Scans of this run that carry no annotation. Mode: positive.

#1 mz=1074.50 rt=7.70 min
1. 740.2805=60
2. 869.3350=100
3. 870.3277=33
4. 926.3628=40
5. 1025.8126=30
6. 1038.0658=27
7. 1053.0939=41
8. 1054.2904=31
9. 1055.5150=31
10. 1058.8632=38
11. 1059.0968=27
12. 1060.4596=27
13. 1060.6139=31
14. 1070.0262=41

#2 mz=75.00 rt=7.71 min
1. 53.0015=12
2. 53.0390=4
3. 55.0178=3
4. 55.0519=3
5. 56.0501=7
6. 56.9656=3
7. 59.0495=100
8. 60.0425=4
9. 60.0529=7
10. 60.0790=4
11. 61.0329=19
12. 63.0236=4
13. 69.0452=18
14. 73.0640=5

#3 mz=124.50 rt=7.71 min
1. 58.0658=59
2. 59.0495=20
3. 59.0731=18
4. 65.0382=12
5. 70.0670=13
6. 72.0813=8
7. 73.0654=23
8. 77.0404=8
9. 85.0629=8
10. 114.0928=9
11. 116.0722=8
12. 118.0868=100
13. 119.0903=7
14. 121.0304=14

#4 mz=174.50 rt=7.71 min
1. 70.0650=37
2. 73.0644=69
3. 77.0391=41
4. 107.0527=36
5. 116.0669=35
6. 120.0791=40
7. 130.0676=45
8. 133.0627=64
9. 135.0424=88
10. 141.9579=43
11. 149.0251=95
12. 157.0930=47
13. 162.1129=100
14. 163.0372=71

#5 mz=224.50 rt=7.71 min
1. 93.0698=18
2. 111.1174=18
3. 121.0274=20
4. 134.0586=18
5. 149.0228=75
6. 159.0674=34
7. 165.0534=22
8. 203.0518=17
9. 205.1582=100
10. 206.1605=18
11. 215.1346=17
12. 219.1741=30
13. 220.1788=36
14. 222.1162=18

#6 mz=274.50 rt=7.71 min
1. 57.0686=3
2. 121.0282=4
3. 133.0912=2
4. 149.0226=100
5. 150.0274=13
6. 161.0957=2
7. 163.0744=2
8. 201.0460=2
9. 205.0861=6
10. 206.0897=2
11. 253.1215=2
12. 258.1105=2
13. 263.1388=2
14. 267.1648=2

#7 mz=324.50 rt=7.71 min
1. 98.9845=45
2. 112.8970=71
3. 165.0707=51
4. 219.0927=54
5. 250.9990=49
6. 253.1369=63
7. 283.1777=65
8. 289.1238=47
9. 301.1546=43
10. 303.1449=86
11. 304.1931=48
12. 305.1438=100
13. 312.2856=49
14. 317.1157=47

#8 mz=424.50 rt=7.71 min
1. 89.0585=12
2. 133.0860=25
3. 147.0664=10
4. 149.0246=9
5. 177.1132=14
6. 207.0323=9
7. 221.0843=15
8. 295.1032=12
9. 409.1877=25
10. 410.1279=14
11. 411.1248=10
12. 415.2557=100
13. 416.2571=17
14. 421.2155=8

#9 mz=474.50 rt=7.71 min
1. 147.0641=13
2. 221.0837=22
3. 281.0519=12
4. 341.0180=32
5. 369.1215=11
6. 429.0895=18
7. 430.0928=12
8. 445.1194=39
9. 453.2102=100
10. 454.2187=20
11. 455.2213=25
12. 460.2370=17
13. 465.1884=14
14. 467.1867=21

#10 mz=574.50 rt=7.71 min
1. 166.0875=21
2. 533.3135=23
3. 550.2629=27
4. 550.3543=20
5. 550.7660=86
6. 551.2712=32
7. 555.3003=47
8. 558.2520=41
9. 558.7495=29
10. 561.2535=25
11. 569.2419=27
12. 569.7397=21
13. 571.2709=100
14. 572.2786=36

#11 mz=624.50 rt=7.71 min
1. 221.0835=25
2. 266.9987=16
3. 281.0530=27
4. 355.0705=77
5. 356.0745=39
6. 357.0653=17
7. 600.2455=14
8. 601.2748=14
9. 608.2162=21
10. 610.1849=100
11. 611.1911=41
12. 612.1854=43
13. 613.1885=17
14. 614.1978=15

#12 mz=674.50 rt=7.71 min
1. 112.8946=55
2. 223.0826=51
3. 341.0122=66
4. 355.0688=84
5. 357.0593=45
6. 429.0911=100
7. 430.0905=89
8. 550.5859=47
9. 645.3295=45
10. 652.3113=39
11. 657.3666=58
12. 660.3680=49
13. 668.3437=46
14. 671.3471=62

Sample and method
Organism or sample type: Homo sapiens
Acquired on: TripleTOF 5600+
Material: serum
Clinical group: NASH without carcinoma
Method: SWATH positive mode
Data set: Metabolomics and Lipidomics Screening Reveal Reprogrammed Signaling Pathways toward Cancer Development in Non-Alcoholic Steatohepatitis
